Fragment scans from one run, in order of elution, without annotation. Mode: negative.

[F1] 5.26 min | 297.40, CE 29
(157.01 0.14),(169.02 0.21),(171.08 0.54),(182.87 0.25),(196.87 0.16),(252.23 0.19),(278.17 0.11),(279.26 1.00),(280.21 0.18),(297.19 0.67)

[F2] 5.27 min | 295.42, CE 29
(124.92 0.13),(138.98 0.11),(140.97 0.13),(150.98 0.21),(154.94 0.54),(171.02 0.12),(184.95 0.13),(251.24 1.00),(252.30 0.21),(277.21 0.48)

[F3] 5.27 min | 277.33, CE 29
(190.91 0.02),(192.06 0.02),(233.10 1.00),(234.15 0.17)

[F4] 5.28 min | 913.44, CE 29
(277.31 0.23),(287.12 0.06),(379.16 1.00),(397.27 0.53),(415.23 0.07),(543.35 0.09),(635.30 0.90),(653.35 0.35),(657.22 0.85),(675.28 0.33)

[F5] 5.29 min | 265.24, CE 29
(96.86 1.00),(221.21 0.03),(265.16 0.04)

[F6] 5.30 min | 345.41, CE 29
(313.31 1.00),(314.26 0.23),(327.28 0.02),(331.19 0.30),(332.26 0.08)

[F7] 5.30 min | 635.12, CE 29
(467.08 0.04),(491.17 0.03),(533.05 0.04),(551.09 1.00),(575.09 0.04),(593.07 0.08)

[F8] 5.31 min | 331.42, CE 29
(313.37 1.00),(314.29 0.23),(331.39 0.28)

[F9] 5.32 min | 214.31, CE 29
(195.13 0.02),(214.13 1.00)

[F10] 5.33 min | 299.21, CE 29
(157.10 0.11),(170.88 0.44),(171.98 0.56),(253.24 0.35),(254.23 0.20),(280.15 1.00),(281.21 0.46),(282.11 0.12),(297.38 0.13),(299.20 0.12)

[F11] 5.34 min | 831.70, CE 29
(241.04 0.17),(255.21 0.45),(277.28 0.15),(391.19 0.55),(553.35 1.00),(554.39 0.18),(571.39 0.22),(575.33 0.21),(699.68 0.30),(741.80 0.26)

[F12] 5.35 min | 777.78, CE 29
(277.16 0.96),(278.12 0.66),(279.20 1.00),(280.31 0.78),(281.25 0.12),(513.25 0.09),(514.23 0.11),(515.28 0.10),(516.34 0.08),(539.53 0.10)

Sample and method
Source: Nicotiana tabacum
Preparation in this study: Lyophilized leaf (6 mg) extracted in methanol with recovery standards on a MicroLab STAR system; split for LC and GC. LC-MS on Thermo LTQ in positive and negative ion modes.
Method: LC-MS negative ion mode, Thermo LTQ
Strain: White Burley
Material: leaf
Project: M-CMV infected Nicotiana tabacum
